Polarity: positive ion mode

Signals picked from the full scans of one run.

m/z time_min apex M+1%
648.081 4.29 1.9e2 -
649.089 4.29 1.6e2 -
1242.249 4.29 1.4e2 88
617.152 4.29 6.6e1 -
158.965 4.33 9.3e1 -
480.226 4.34 6.4e2 26
179.074 4.38 1.2e2 -
566.159 4.38 8.5e1 -
197.085 4.38 8.5e1 -
757.203 4.39 5.4e3 35
565.161 4.39 2.8e2 21
337.066 4.39 7.9e1 -
787.209 4.41 7.3e3 36
1411.395 4.41 1.1e2 59
626.184 4.42 3.1e3 23
482.241 4.42 7.5e2 26
679.101 4.42 1.0e2 -
819.203 4.42 8.6e1 -
678.096 4.43 1.4e2 -
535.148 4.45 7.2e2 30
480.226 4.46 4.8e2 30
579.178 4.47 8.4e1 -
737.078 4.49 7.3e1 -
482.242 4.50 5.0e2 25
801.233 4.51 1.3e2 42
683.152 4.52 8.0e2 34
596.177 4.53 9.8e1 -
715.146 4.53 6.8e1 -
279.176 4.54 9.2e1 -
433.116 4.56 5.2e2 23
757.205 4.58 1.3e2 -
339.072 4.63 5.7e2 -
503.193 4.65 6.6e2 31
311.132 4.65 2.0e2 -
341.143 4.65 1.8e2 -
323.133 4.65 1.4e2 -
538.233 4.65 1.3e2 -
669.168 4.65 1.3e2 -
520.196 4.65 1.1e2 -
358.151 4.65 8.6e1 -
757.205 4.66 2.4e2 37
593.153 4.66 1.9e2 36
609.186 4.67 6.5e1 -
787.214 4.68 2.0e2 37
147.045 4.68 3.0e2 -
331.158 4.68 1.2e2 -
165.058 4.68 7.7e1 -
463.127 4.71 4.6e2 25
449.111 4.74 4.5e2 27
339.077 4.74 2.8e2 -
655.194 4.74 1.1e2 39
479.121 4.76 1.4e2 -
321.066 4.77 1.2e2 23
801.241 4.77 1.1e2 -
147.047 4.84 1.2e2 -
802.233 4.85 5.2e3 24
1601.451 4.85 1.1e2 71
854.138 4.85 8.2e1 -
177.059 4.85 1.1e2 -
741.207 4.86 2.9e3 36
493.135 4.86 1.1e3 28
1293.369 4.86 7.3e1 -
744.206 4.86 7.1e1 -
1571.439 4.86 6.6e1 -
825.146 4.87 1.0e2 53
772.221 4.88 4.4e3 26
331.084 4.88 7.8e2 30
1541.426 4.88 8.5e1 71
824.133 4.88 7.9e1 -
655.191 4.90 7.7e2 33
385.130 4.90 1.2e2 -
347.080 4.91 2.0e2 26
509.134 4.91 1.3e2 -
207.069 4.94 1.1e2 -
515.158 4.95 4.3e2 30
567.176 4.96 9.0e1 -
595.165 4.97 7.7e1 -
671.192 4.99 1.2e2 -
347.079 4.99 7.1e1 -
639.194 5.03 3.0e3 29
609.187 5.06 2.1e2 -
655.194 5.06 1.4e2 -
577.159 5.10 8.0e2 30
509.136 5.10 1.0e2 30
447.191 5.11 7.8e1 -
625.179 5.12 7.0e2 -
317.034 5.12 2.4e2 19
741.209 5.12 3.8e2 36
569.190 5.13 1.2e2 -
801.230 5.15 3.4e2 -
771.220 5.17 5.0e2 40
772.218 5.17 2.0e2 41
639.200 5.17 1.1e2 -
594.272 5.17 6.6e1 -
353.088 5.23 7.6e2 19
859.200 5.26 7.8e2 40
985.265 5.29 2.2e3 45
494.133 5.29 1.7e3 -
495.148 5.29 4.1e2 -
492.129 5.29 1.1e2 -
331.086 5.29 1.1e2 -
829.183 5.29 7.0e1 -
1038.182 5.30 1.3e2 78
588.080 5.30 7.6e1 -
463.125 5.33 4.5e2 -
214.184 5.33 1.8e2 18
845.221 5.34 8.4e1 39
191.147 5.34 6.8e1 -
659.202 5.46 1.2e2 56
744.221 5.50 1.6e2 -
831.242 5.50 8.4e2 37
494.145 5.50 2.1e2 39
331.088 5.50 1.1e2 17
493.136 5.51 1.0e3 29
331.082 5.51 1.1e2 -
745.204 5.52 2.7e2 39
719.221 5.53 1.5e3 34
689.212 5.53 1.3e3 33
754.261 5.53 2.1e2 -
671.201 5.53 7.9e1 -
759.216 5.53 7.8e1 -
515.159 5.54 3.9e2 28
801.231 5.56 1.2e2 30
659.204 5.63 2.2e2 32
719.223 5.64 1.9e2 -
599.311 5.65 9.4e1 -
801.227 5.67 8.8e2 45
567.174 5.69 2.0e2 30
689.212 5.72 1.6e3 32
493.139 5.72 7.1e1 -
771.220 5.74 1.4e2 -
411.041 5.77 6.0e2 -
412.049 5.77 1.3e2 35
331.088 5.77 9.7e1 -
213.153 5.77 8.8e1 -
579.140 5.80 2.4e2 33
557.171 5.83 5.2e2 30
699.198 6.05 2.3e2 50
469.119 6.05 8.0e1 35
775.218 6.05 8.5e1 -
659.201 6.08 1.3e2 33
629.143 6.13 7.7e1 -
689.213 6.14 2.7e2 39
557.170 6.23 1.2e2 32
689.212 6.28 1.5e2 -
430.135 6.32 1.7e2 39
179.148 6.32 1.1e2 -
669.190 6.35 1.4e2 29
442.267 6.37 7.6e1 -
761.235 6.40 2.9e3 35
557.169 6.40 1.3e3 31
796.273 6.40 7.4e2 45
801.231 6.40 2.0e2 49
873.187 6.40 1.9e2 49
778.240 6.40 1.2e2 -
806.200 6.40 8.4e1 -
810.290 6.40 8.0e1 50
807.207 6.40 7.9e1 62
1579.469 6.40 7.0e1 77
1574.506 6.40 6.9e1 72
556.159 6.41 8.7e1 -
419.100 6.47 1.3e2 23
729.212 6.47 9.5e1 48
315.237 6.62 8.5e1 -
549.312 6.63 8.9e1 -
113.967 6.91 6.8e1 -
599.312 6.99 1.0e2 -
497.148 7.01 8.6e1 -
557.171 7.01 7.0e1 -
130.970 7.03 7.1e1 9
331.080 7.08 1.2e3 -
332.091 7.08 2.8e2 21
714.072 7.08 8.3e1 -
527.159 7.11 5.8e2 28
364.138 7.15 2.2e2 -
149.137 7.15 1.4e2 14
681.427 7.15 1.3e2 43
385.159 7.15 9.8e1 -
603.428 7.15 8.0e1 43
346.264 7.15 7.9e1 18
360.279 7.15 6.8e1 -
710.375 7.16 1.1e3 69
293.211 7.16 8.3e2 -
351.217 7.16 5.7e2 -
713.383 7.16 3.6e2 38
276.211 7.16 2.6e2 -
352.227 7.16 1.5e2 -
505.356 7.16 1.4e2 33
679.445 7.16 1.0e2 -
257.196 7.16 9.5e1 -
213.153 7.16 9.3e1 -
311.227 7.16 8.5e1 -
708.384 7.16 7.5e1 -
716.377 7.16 7.4e1 -
177.132 7.16 7.2e1 -
235.172 7.16 7.1e1 -
196.149 7.16 6.7e1 -
195.140 7.17 3.4e2 -
294.222 7.17 1.8e2 -
383.154 7.17 1.6e2 -
367.191 7.17 7.3e1 -
159.119 7.17 6.8e1 -
497.149 7.20 9.0e1 -
527.161 7.31 3.2e2 28
128.954 7.34 6.7e1 -
323.088 7.52 6.9e1 -
165.132 7.53 9.1e1 -
147.120 7.53 7.3e1 -
266.068 7.58 1.1e2 -
387.174 7.58 8.7e1 -
278.223 7.58 8.1e1 -
385.171 7.59 1.2e2 -
266.064 7.59 1.2e2 -
213.153 7.59 1.2e2 16
685.454 7.59 1.1e2 -
177.132 7.59 7.6e1 -
714.408 7.60 7.9e2 67
295.229 7.60 6.2e2 23
353.234 7.60 3.4e2 -
717.418 7.60 2.8e2 38
307.091 7.60 1.3e2 -
507.375 7.60 1.1e2 -
354.244 7.60 8.4e1 -
683.479 7.60 7.6e1 -
159.121 7.60 6.6e1 -
195.140 7.61 4.0e2 17
277.221 7.61 3.9e2 -
149.136 7.61 1.4e2 -
366.155 7.61 1.0e2 -
279.096 7.69 1.4e2 -
162.141 7.69 8.2e1 -
197.158 7.70 2.1e2 16
271.092 7.70 1.3e2 -
180.152 7.70 1.2e2 -
453.283 7.70 1.0e2 -
119.089 7.70 6.6e1 -
482.238 7.70 6.4e2 51
161.133 7.70 4.5e2 -
269.088 7.70 1.5e2 26
485.246 7.70 1.5e2 27
133.103 7.70 7.3e1 -
749.308 7.70 6.5e1 -
179.143 7.71 5.9e2 -
238.070 7.71 1.5e2 19
130.970 7.77 7.3e1 -
549.312 7.95 3.4e2 33
639.252 7.96 6.9e1 35
301.256 7.97 1.1e2 -
567.323 7.98 1.6e2 36
638.250 7.98 1.2e2 -
531.306 7.98 7.0e1 41
113.967 8.15 6.6e1 13
158.966 8.16 1.5e2 -
130.971 8.24 6.6e1 -
130.972 8.93 6.7e1 -
404.214 9.11 1.6e2 -
409.168 9.13 1.1e2 -
418.228 9.14 1.4e2 42
474.252 9.14 9.4e1 37
267.128 9.15 8.9e1 -
404.210 9.16 1.9e2 29
432.244 9.16 1.7e2 -
790.389 9.16 1.0e2 49
121.068 9.16 1.0e2 12
474.259 9.16 9.7e1 35
387.181 9.17 1.1e3 27
105.072 9.17 1.6e2 9
466.230 9.17 8.1e1 -
694.418 10.38 8.2e1 -
353.273 10.39 1.7e2 -
694.405 10.39 8.1e1 -
699.366 10.39 6.8e1 -
476.282 10.50 7.3e1 25
518.329 10.55 2.9e2 -
261.229 10.56 1.1e2 -
730.292 10.65 2.2e2 59
367.150 10.65 1.1e2 -
694.405 10.66 3.9e2 40
699.361 10.66 3.3e2 35
261.225 10.66 1.4e2 -
335.262 10.66 8.8e1 -
515.322 10.66 7.5e1 -
353.271 10.66 6.2e2 26
705.334 10.66 9.8e1 64
497.311 10.66 7.6e1 39
704.333 10.66 6.8e1 60
477.279 10.74 9.5e1 -
476.281 10.75 3.7e2 23
518.326 10.79 9.2e2 34
520.297 10.80 1.2e2 -
520.271 10.88 7.3e1 -
277.220 11.03 2.6e2 -
333.247 11.09 9.1e1 -
478.295 11.17 2.4e2 -
333.247 11.19 1.2e2 28
521.347 11.24 2.1e2 18
520.343 11.32 6.3e2 -
353.273 11.32 1.3e2 31
478.292 11.46 1.2e3 28
520.337 11.51 2.5e3 -
579.285 11.51 1.1e2 -
505.267 11.51 6.6e1 -
487.249 11.52 2.9e2 25
333.247 11.52 1.7e2 25
469.238 11.52 1.7e2 -
452.243 11.52 6.7e1 -
335.265 11.55 1.7e2 29
1051.623 11.57 8.8e1 57
521.345 11.58 8.0e2 21
546.365 11.58 1.5e2 38
537.308 11.59 2.4e2 35
560.383 11.59 1.5e2 -
532.354 11.59 1.8e2 35
538.314 11.61 7.7e1 -
579.289 11.63 1.8e2 34
261.226 11.64 1.4e2 -
497.315 11.64 7.0e1 29
353.270 11.65 6.7e2 23
279.235 11.76 9.1e1 23
522.288 11.82 1.7e2 35
496.345 11.88 1.4e2 32
335.263 11.91 1.1e2 -
489.268 11.94 1.1e2 -
484.389 12.03 1.1e2 35
528.413 12.03 7.1e1 30
445.319 12.04 8.0e1 -
335.282 12.06 1.6e2 -
401.293 12.06 1.4e2 -
366.330 12.06 9.6e1 -
424.363 12.08 6.8e1 -
440.363 12.08 1.2e2 -
379.312 12.09 1.2e2 -
396.336 12.09 9.0e1 -
357.267 12.10 1.1e2 -
410.352 12.10 7.8e1 41
455.308 12.12 6.5e1 -
454.298 12.16 3.0e2 30
496.342 12.18 9.7e2 30
579.298 12.19 1.1e2 -
522.359 12.25 1.0e2 30
522.364 12.26 8.9e1 33
522.361 12.54 3.7e2 34
522.358 12.55 3.7e2 34
337.280 12.97 9.2e1 -
711.477 13.02 1.2e2 43
549.422 13.02 8.0e1 -
890.557 13.02 6.5e1 -
465.221 13.04 9.3e1 -
895.512 13.12 6.6e1 -
531.410 13.13 1.4e2 34
353.274 13.37 7.8e1 -
491.286 13.50 7.4e1 -
465.269 13.58 7.5e1 -
311.263 13.61 2.1e2 -
279.236 14.16 2.5e2 21
335.158 14.16 1.3e2 -
733.458 14.22 4.1e2 50
385.197 14.22 9.0e1 38
384.701 14.22 8.3e1 -
742.524 14.22 7.5e1 -
531.409 14.23 6.7e2 37
711.475 14.23 4.4e2 -
549.421 14.23 3.2e2 37
497.318 14.23 2.0e2 34
728.502 14.23 1.6e2 43
739.432 14.23 1.1e2 65
335.267 14.23 1.1e2 -
756.533 14.23 8.5e1 -
271.091 14.23 7.2e1 -
813.401 14.24 6.5e1 -
384.696 14.25 9.0e1 38
384.198 14.29 1.8e2 -
600.425 14.31 3.6e2 46
633.424 14.31 2.2e2 45
617.425 14.31 1.9e2 42
599.419 14.31 1.8e2 -
634.423 14.31 8.8e1 37
263.242 14.31 8.6e1 -
672.434 14.31 7.7e1 -
573.403 14.31 6.9e1 -
616.418 14.32 1.7e2 -
615.412 14.32 8.8e1 -
505.262 14.38 7.2e1 -
505.267 14.40 8.8e1 -
465.266 14.55 5.2e2 -
270.101 14.55 1.2e2 30
539.199 14.56 1.6e2 -
505.260 14.56 1.4e2 -
447.255 14.57 5.2e2 25
311.264 14.58 1.6e2 -
466.270 14.60 1.5e2 36
541.199 14.63 8.8e1 -
256.267 14.64 1.2e2 -
637.314 14.67 1.6e2 42
505.263 14.76 7.2e1 -
282.284 14.88 1.2e2 -
313.279 14.90 1.4e2 -
182.969 14.99 6.5e1 -
507.276 15.06 7.5e1 32
735.471 15.09 6.5e1 -
